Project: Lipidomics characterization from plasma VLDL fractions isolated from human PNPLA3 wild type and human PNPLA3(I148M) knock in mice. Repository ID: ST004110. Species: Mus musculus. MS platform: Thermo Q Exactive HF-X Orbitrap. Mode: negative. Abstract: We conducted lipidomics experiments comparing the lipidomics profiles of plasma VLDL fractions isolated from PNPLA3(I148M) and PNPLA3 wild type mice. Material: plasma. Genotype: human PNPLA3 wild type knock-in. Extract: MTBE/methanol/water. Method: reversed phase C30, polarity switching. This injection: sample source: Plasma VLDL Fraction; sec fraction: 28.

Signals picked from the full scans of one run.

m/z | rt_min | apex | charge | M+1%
426.9856 | 21.81 | 8.3e4 | - | -
253.1447 | 21.83 | 3.3e5 | - | -
667.6245 | 21.83 | 2.7e5 | 1 | 50
236.1055 | 21.83 | 1.6e5 | - | -
597.5459 | 21.83 | 1.2e5 | - | -
695.6558 | 21.84 | 1.9e5 | - | -
346.8723 | 21.84 | 1.9e5 | - | -
762.6030 | 21.84 | 1.6e5 | - | -
243.0605 | 21.84 | 7.5e4 | - | -
543.0275 | 21.86 | 2.3e5 | - | -
247.0939 | 21.86 | 1.2e5 | - | -
719.5880 | 21.86 | 1.1e5 | - | -
594.9629 | 21.86 | 1.0e5 | - | -
248.9492 | 21.87 | 2.2e5 | - | -
229.0507 | 21.87 | 8.4e4 | - | -
556.5017 | 21.89 | 3.5e5 | - | -
770.9617 | 21.89 | 2.8e5 | 1 | 26
612.5643 | 21.89 | 2.7e5 | - | -
209.1543 | 21.89 | 2.1e5 | - | -
723.6873 | 21.89 | 1.5e5 | - | -
797.6035 | 21.89 | 1.4e5 | - | -
249.1165 | 21.89 | 1.2e5 | - | -
300.9763 | 21.89 | 1.1e5 | - | -
586.8377 | 21.89 | 8.3e4 | - | -
639.5931 | 21.90 | 3.3e5 | - | -
696.6589 | 21.90 | 1.2e5 | - | -
1029.8724 | 21.90 | 7.8e4 | - | -
528.4702 | 21.91 | 3.5e5 | - | -
470.9392 | 21.91 | 2.1e5 | - | -
536.8641 | 21.91 | 1.7e5 | - | -
772.9586 | 21.93 | 2.5e5 | - | -
458.8948 | 21.93 | 1.3e5 | - | -
724.6901 | 21.93 | 1.1e5 | - | -
737.5813 | 21.93 | 8.6e4 | - | -
301.5280 | 21.93 | 8.5e4 | - | -
285.9674 | 21.94 | 2.9e5 | - | -
565.5570 | 21.94 | 2.5e5 | - | -
735.5825 | 21.94 | 2.4e5 | - | -
293.1026 | 21.94 | 1.5e5 | - | -
399.1502 | 21.94 | 1.2e5 | - | -
497.4400 | 21.94 | 1.1e5 | - | -
264.0953 | 21.94 | 1.1e5 | - | -
715.6164 | 21.94 | 9.4e4 | - | -
208.0724 | 21.94 | 9.2e4 | - | -
334.0267 | 21.94 | 8.0e4 | - | -
414.1247 | 21.96 | 2.8e5 | - | -
317.0969 | 21.96 | 2.8e5 | - | -
208.0493 | 21.96 | 2.5e5 | - | -
224.8138 | 21.96 | 1.9e5 | - | -
713.6215 | 21.96 | 1.7e5 | - | -
277.0713 | 21.96 | 1.5e5 | - | -
371.1689 | 21.96 | 1.3e5 | - | -
294.0976 | 21.96 | 1.1e5 | - | -
203.0205 | 21.96 | 7.4e4 | - | -
303.9140 | 21.97 | 3.1e5 | - | -
239.9496 | 21.97 | 2.9e5 | - | -
227.0283 | 21.97 | 2.6e5 | - | -
314.1089 | 21.97 | 2.1e5 | - | -
286.1162 | 21.97 | 1.7e5 | - | -
240.9288 | 21.97 | 1.6e5 | - | -
435.8945 | 21.97 | 1.4e5 | - | -
375.1643 | 21.97 | 1.2e5 | - | -
356.9755 | 21.97 | 1.2e5 | - | -
384.1142 | 21.97 | 1.2e5 | - | -
311.0978 | 21.97 | 1.1e5 | - | -
373.0985 | 21.97 | 1.1e5 | - | -
313.1635 | 21.97 | 1.0e5 | - | -
503.8826 | 21.97 | 1.0e5 | - | -
229.9374 | 21.97 | 9.9e4 | - | -
580.5768 | 21.97 | 9.0e4 | - | -
238.0081 | 21.97 | 7.8e4 | - | -
371.9015 | 21.99 | 3.6e5 | - | -
394.8907 | 21.99 | 3.5e5 | - | -
301.1154 | 21.99 | 3.4e5 | - | -
258.9162 | 21.99 | 3.3e5 | - | -
257.1256 | 21.99 | 3.2e5 | - | -
334.9978 | 21.99 | 3.0e5 | - | -
367.9070 | 21.99 | 2.8e5 | - | -
233.9307 | 21.99 | 2.8e5 | - | -
206.9723 | 21.99 | 2.7e5 | - | -
244.1065 | 21.99 | 2.5e5 | - | -
327.0926 | 21.99 | 2.3e5 | - | -
336.9422 | 21.99 | 2.3e5 | - | -
250.9808 | 21.99 | 2.1e5 | - | -
219.1094 | 21.99 | 2.0e5 | - | -
404.8821 | 21.99 | 2.0e5 | - | -
286.0272 | 21.99 | 2.0e5 | - | -
468.8972 | 21.99 | 1.7e5 | - | -
285.9090 | 21.99 | 1.6e5 | - | -
717.5829 | 21.99 | 1.5e5 | - | -
406.8812 | 21.99 | 1.5e5 | - | -
246.1210 | 21.99 | 1.4e5 | - | -
246.8525 | 21.99 | 1.3e5 | - | -
259.1050 | 21.99 | 1.3e5 | - | -
202.9178 | 21.99 | 1.2e5 | - | -
336.8949 | 21.99 | 1.1e5 | - | -
315.1425 | 21.99 | 1.1e5 | - | -
239.9028 | 21.99 | 1.0e5 | - | -
268.9544 | 21.99 | 9.9e4 | - | -
324.8690 | 21.99 | 9.1e4 | - | -
636.6395 | 21.99 | 8.5e4 | - | -
417.1744 | 21.99 | 7.6e4 | - | -
404.9296 | 22.00 | 3.6e5 | - | -
231.1100 | 22.00 | 2.6e5 | - | -
213.0990 | 22.00 | 2.6e5 | - | -
303.1315 | 22.00 | 2.5e5 | - | -
266.9104 | 22.00 | 2.2e5 | - | -
372.1262 | 22.00 | 1.9e5 | - | -
255.1101 | 22.00 | 1.8e5 | - | -
200.9190 | 22.00 | 1.7e5 | - | -
329.1584 | 22.00 | 1.6e5 | - | -
304.1265 | 22.00 | 1.6e5 | - | -
290.1112 | 22.00 | 1.5e5 | - | -
227.1149 | 22.00 | 1.4e5 | - | -
427.1562 | 22.00 | 1.3e5 | - | -
356.1196 | 22.00 | 1.3e5 | - | -
249.1199 | 22.00 | 1.2e5 | - | -
361.1484 | 22.00 | 1.1e5 | - | -
321.1324 | 22.00 | 1.1e5 | - | -
341.1585 | 22.00 | 1.0e5 | - | -
216.1124 | 22.00 | 9.9e4 | - | -
365.1349 | 22.00 | 9.8e4 | - | -
316.0771 | 22.00 | 9.4e4 | - | -
413.8891 | 22.00 | 8.9e4 | - | -
341.1080 | 22.02 | 2.6e5 | - | -
332.9223 | 22.02 | 2.3e5 | - | -
402.9851 | 22.02 | 2.3e5 | - | -
301.0769 | 22.02 | 2.1e5 | - | -
262.0750 | 22.02 | 2.1e5 | - | -
317.9657 | 22.02 | 2.0e5 | - | -
215.8682 | 22.02 | 1.8e5 | - | -
334.8979 | 22.02 | 1.6e5 | - | -
557.8340 | 22.02 | 1.6e5 | - | -
297.0818 | 22.02 | 1.5e5 | - | -
375.1522 | 22.02 | 1.5e5 | - | -
328.9039 | 22.02 | 1.4e5 | - | -
227.8941 | 22.02 | 1.3e5 | - | -
298.1162 | 22.02 | 1.2e5 | - | -
258.1213 | 22.02 | 1.2e5 | - | -
403.1590 | 22.02 | 1.1e5 | - | -
280.0827 | 22.02 | 8.9e4 | - | -
205.8395 | 22.02 | 8.3e4 | - | -
369.0671 | 22.02 | 7.8e4 | - | -
267.0102 | 22.03 | 2.6e5 | - | -
242.1763 | 22.03 | 2.4e5 | - | -
453.9267 | 22.03 | 1.7e5 | - | -
398.8865 | 22.03 | 1.3e5 | - | -
323.0363 | 22.03 | 1.2e5 | - | -
223.9786 | 22.03 | 1.0e5 | - | -
471.1460 | 22.03 | 9.3e4 | - | -
401.1423 | 22.03 | 8.6e4 | - | -
287.0615 | 22.03 | 8.4e4 | - | -
280.0901 | 22.04 | 3.5e5 | - | -
279.0096 | 22.04 | 2.5e5 | - | -
439.8892 | 22.04 | 2.4e5 | - | -
253.0888 | 22.04 | 2.2e5 | - | -
411.3850 | 22.04 | 2.2e5 | - | -
400.1088 | 22.04 | 1.8e5 | - | -
355.1245 | 22.04 | 1.8e5 | - | -
385.1347 | 22.04 | 1.6e5 | - | -
282.0872 | 22.04 | 1.4e5 | - | -
363.0040 | 22.04 | 1.3e5 | - | -
239.0734 | 22.04 | 1.3e5 | - | -
710.6504 | 22.04 | 1.3e5 | - | -
1011.8728 | 22.04 | 1.2e5 | - | -
705.7141 | 22.04 | 1.2e5 | - | -
429.1358 | 22.04 | 1.1e5 | - | -
594.5921 | 22.04 | 1.1e5 | - | -
325.9561 | 22.04 | 1.0e5 | - | -
346.9975 | 22.06 | 3.5e5 | - | -
212.9876 | 22.06 | 3.4e5 | - | -
701.5854 | 22.06 | 3.3e5 | - | -
621.6200 | 22.06 | 3.0e5 | - | -
446.9062 | 22.06 | 2.7e5 | - | -
399.9600 | 22.06 | 2.7e5 | - | -
333.9384 | 22.06 | 2.7e5 | - | -
321.9441 | 22.06 | 2.5e5 | - | -
311.1692 | 22.06 | 2.1e5 | - | -
421.9423 | 22.06 | 2.1e5 | - | -
400.9098 | 22.06 | 2.1e5 | - | -
384.0836 | 22.06 | 2.0e5 | - | -
296.8904 | 22.06 | 2.0e5 | - | -
539.5052 | 22.06 | 2.0e5 | - | -
651.6307 | 22.06 | 1.7e5 | - | -
265.9507 | 22.06 | 1.6e5 | - | -
470.9726 | 22.06 | 1.4e5 | - | -
248.8287 | 22.06 | 1.4e5 | - | -
472.9149 | 22.06 | 1.2e5 | - | -
384.9213 | 22.06 | 1.2e5 | - | -
608.6073 | 22.06 | 1.2e5 | - | -
279.1213 | 22.06 | 1.2e5 | - | -
567.5365 | 22.06 | 1.1e5 | - | -
691.6984 | 22.06 | 1.1e5 | - | -
510.4979 | 22.06 | 1.0e5 | - | -
727.6001 | 22.06 | 8.9e4 | - | -
510.8818 | 22.07 | 2.6e5 | - | -
489.9303 | 22.07 | 1.5e5 | - | -
538.9602 | 22.07 | 1.3e5 | - | -
535.9354 | 22.07 | 1.3e5 | - | -
291.0868 | 22.07 | 1.2e5 | - | -
